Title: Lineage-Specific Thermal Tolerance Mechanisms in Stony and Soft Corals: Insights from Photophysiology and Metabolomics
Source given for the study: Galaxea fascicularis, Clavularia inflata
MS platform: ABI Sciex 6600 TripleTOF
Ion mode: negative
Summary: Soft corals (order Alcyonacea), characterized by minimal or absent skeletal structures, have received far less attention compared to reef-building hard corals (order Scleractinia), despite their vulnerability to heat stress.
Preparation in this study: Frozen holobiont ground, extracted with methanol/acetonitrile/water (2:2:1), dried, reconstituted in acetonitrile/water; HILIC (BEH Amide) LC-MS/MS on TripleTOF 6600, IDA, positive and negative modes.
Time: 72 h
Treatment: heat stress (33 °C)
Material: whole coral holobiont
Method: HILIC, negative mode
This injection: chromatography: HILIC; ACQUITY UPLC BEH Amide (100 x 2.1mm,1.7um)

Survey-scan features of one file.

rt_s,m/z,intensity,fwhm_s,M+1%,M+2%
362,599.453,7.9e3,7,-,-
362,975.890,7.2e3,7,-,-
362,698.499,7.1e3,5,-,-
362,184.058,5.6e3,3,-,-
362,825.036,5.4e3,3,-,-
362,1191.871,4.8e3,6,-,-
362,619.447,3.7e3,8,-,-
363,908.913,3.2e4,9,-,-
363,391.069,1.1e4,4,-,-
363,473.071,1.0e4,3,-,-
363,492.003,5.9e3,7,-,-
363,743.047,5.7e3,6,-,-
363,683.018,5.6e3,2,-,-
364,810.880,2.1e4,3,-,-
364,413.049,1.5e4,4,-,-
364,495.053,1.1e4,4,-,-
364,309.067,8.5e3,3,-,-
364,916.847,8.4e3,2,-,-
364,850.865,8.2e3,3,-,-
364,768.870,8.1e3,3,-,-
364,577.056,6.0e3,5,-,-
364,629.996,2.8e3,2,-,-
364,540.909,3.4e4,3,-,-
364,646.873,2.3e4,2,-,-
364,728.876,2.2e4,4,-,-
364,580.903,2.1e4,3,-,-
364,662.907,2.0e4,3,-,-
364,331.048,1.1e4,4,-,-
364,369.978,9.8e3,4,-,-
364,686.866,9.3e3,3,-,-
364,752.841,6.1e3,2,-,-
364,623.912,5.2e3,2,-,-
364,601.016,5.0e3,3,-,-
364,579.032,4.0e3,3,-,-
364,552.997,3.9e3,3,-,-
364,956.833,3.2e3,4,-,-
364,497.031,2.4e3,3,-,-
365,458.907,2.9e4,3,-,-
365,564.870,2.1e4,3,-,-
365,498.900,1.9e4,3,12,-
365,164.978,1.8e4,5,-,-
365,588.833,1.3e4,3,-,-
365,604.863,1.1e4,2,-,-
365,670.836,1.1e4,2,-,-
365,371.041,6.0e3,4,-,-
365,776.802,5.3e3,2,-,-
365,882.763,5.3e3,2,-,-
365,898.795,4.8e3,2,-,-
365,470.993,4.6e3,2,-,-
365,287.976,3.8e3,3,-,-
365,519.014,3.6e3,3,-,-
365,734.792,3.3e3,2,-,-
365,582.965,3.3e3,2,-,-
365,1070.732,3.3e3,2,-,-
365,800.767,3.0e3,2,-,-
365,355.126,2.8e3,2,-,-
365,323.020,2.7e3,3,-,-
365,648.941,2.3e3,3,-,-
365,559.007,1.9e3,3,-,-
365,376.906,3.0e4,4,5,-
365,400.867,2.8e4,4,-,-
365,416.897,2.0e4,3,8,-
365,482.869,1.8e4,3,7,-
365,612.794,1.6e4,3,-,-
365,440.859,1.5e4,3,-,-
365,506.831,1.2e4,3,-,-
365,824.723,1.1e4,3,-,-
365,522.860,1.0e4,2,-,-
365,546.822,8.7e3,3,-,-
365,718.759,6.7e3,3,-,-
365,355.010,6.0e3,5,-,-
365,930.688,5.0e3,2,-,-
365,437.011,4.8e3,3,-,-
365,652.789,4.5e3,2,-,-
365,395.002,4.0e3,4,-,-
365,1012.693,3.7e3,2,-,-
365,477.004,3.6e3,4,-,-
365,365.028,3.1e3,3,-,-
365,500.967,3.1e3,4,-,-
365,338.997,2.4e3,4,-,-
365,176.983,2.3e3,4,-,-
365,144.975,2.1e3,4,-,-
365,542.975,2.0e3,4,-,-
366,228.931,3.4e4,4,2,-
366,334.895,2.1e4,4,-,-
366,289.039,6.7e3,5,-,-
366,378.971,4.7e3,4,-,-
366,347.887,3.0e3,2,-,-
366,484.935,2.6e3,4,-,-
366,694.805,2.4e3,4,-,-
366,162.959,2.3e3,4,-,-
366,566.937,1.9e3,5,-,-
366,524.924,1.9e3,4,-,-
367,167.043,2.6e4,8,7,-
367,273.007,8.8e3,5,7,-
367,207.036,7.4e3,6,-,-
367,312.999,5.2e3,4,-,-
367,272.921,4.5e3,4,-,-
367,418.963,3.0e3,4,-,-
367,460.971,3.0e3,4,-,-
367,60.017,2.8e3,228,-,-
367,100.986,2.6e3,8,-,-
367,354.922,2.2e3,4,-,-
367,322.966,1.8e3,4,-,-
367,356.901,1.7e3,3,-,-
367,122.967,8.0e3,7,-,-
367,198.955,1.9e3,8,-,-
367,264.925,1.8e3,6,-,-
368,240.964,2.7e3,8,-,-
369,719.223,2.1e4,3,30,7
369,117.019,8.8e3,3,-,-
369,779.243,5.0e3,4,29,-
369,73.029,2.3e3,3,-,-
369,388.073,2.3e3,3,-,-
369,865.291,1.8e4,3,37,8
369,782.219,8.6e3,3,29,-
370,294.075,5.6e3,4,10,-
370,275.124,3.2e3,2,-,-
371,127.051,1.8e4,13,6,-
371,230.039,1.1e4,7,-,-
371,244.166,4.9e3,6,13,-
371,202.071,4.8e3,5,-,-
371,203.103,3.8e3,8,-,-
371,109.041,2.7e3,11,-,-
371,345.129,2.1e3,3,23,-
372,392.151,1.9e3,3,-,-
373,310.150,3.4e4,4,12,-
373,236.114,2.9e4,4,9,2
373,313.112,2.9e4,6,15,3
373,165.040,1.6e4,5,9,-
373,312.129,1.2e4,4,-,-
373,250.130,1.0e4,4,12,-
373,173.056,9.2e3,3,-,-
373,272.086,7.5e3,6,-,-
373,191.056,4.3e3,4,-,-
373,115.040,3.6e3,5,-,-
373,396.196,2.0e3,4,-,-
373,177.059,1.9e3,5,-,-
374,446.150,1.3e4,8,19,6
374,299.096,1.2e4,6,14,-
374,258.145,3.8e3,3,-,-
374,163.043,2.8e3,4,-,-
374,353.108,2.1e3,4,-,-
374,460.165,1.9e3,6,-,-
374,258.069,1.7e3,5,-,-
376,316.116,6.6e3,4,11,-
376,242.079,6.6e3,4,-,-
376,171.005,4.9e3,4,-,-
376,318.095,2.8e3,4,-,-
376,256.095,1.7e3,4,-,-
377,449.213,3.1e3,4,-,-
377,471.182,2.8e3,4,-,-
377,113.035,2.3e3,17,-,-
378,473.160,3.2e4,9,18,5
378,267.011,1.7e4,9,10,10
379,471.135,9.4e3,3,-,-
379,609.185,9.1e3,3,-,-
379,691.210,7.4e3,4,25,8
379,377.084,5.3e3,5,16,42
379,595.245,4.1e3,4,-,-
379,314.096,3.6e3,4,-,-
379,337.059,3.5e3,4,-,-
379,221.066,3.1e3,7,-,-
379,528.161,2.8e3,4,-,-
379,281.087,2.8e3,9,-,-
379,423.105,2.6e3,5,-,-
379,231.023,2.5e3,4,-,-
379,359.043,2.5e3,4,-,-
379,243.049,2.4e3,8,-,-
379,600.331,2.2e3,6,-,-
379,289.052,2.1e3,3,-,-
379,970.471,1.9e3,3,-,-
379,496.177,1.9e3,7,-,-
379,607.259,1.9e3,4,-,-
379,303.069,1.7e3,10,-,-
379,341.108,2.5e4,11,14,4
379,128.035,2.2e4,6,6,-
379,102.056,1.1e4,5,4,-
379,168.027,1.1e4,5,6,-
379,529.156,9.7e3,4,22,6
379,315.080,5.7e3,4,-,-
379,228.036,2.8e3,5,25,-
380,556.162,2.0e4,4,19,6
381,214.048,2.0e4,4,8,3
381,367.104,7.6e3,4,10,-
381,241.013,5.7e3,3,-,-
381,160.024,2.1e3,3,-,-
381,283.263,2.0e3,43,-,-
381,366.108,1.9e3,4,-,-
382,280.103,2.3e4,3,-,-
382,161.045,2.2e4,8,6,-
382,325.124,7.9e3,3,14,-
382,261.056,6.2e3,4,-,-
382,302.084,3.7e3,3,-,-
382,311.108,2.4e3,5,-,-
382,283.032,2.4e3,6,-,-
383,131.046,1.6e4,6,4,-
383,359.118,1.5e4,4,15,-
383,104.035,4.1e3,7,-,-
383,383.107,3.0e3,17,-,-
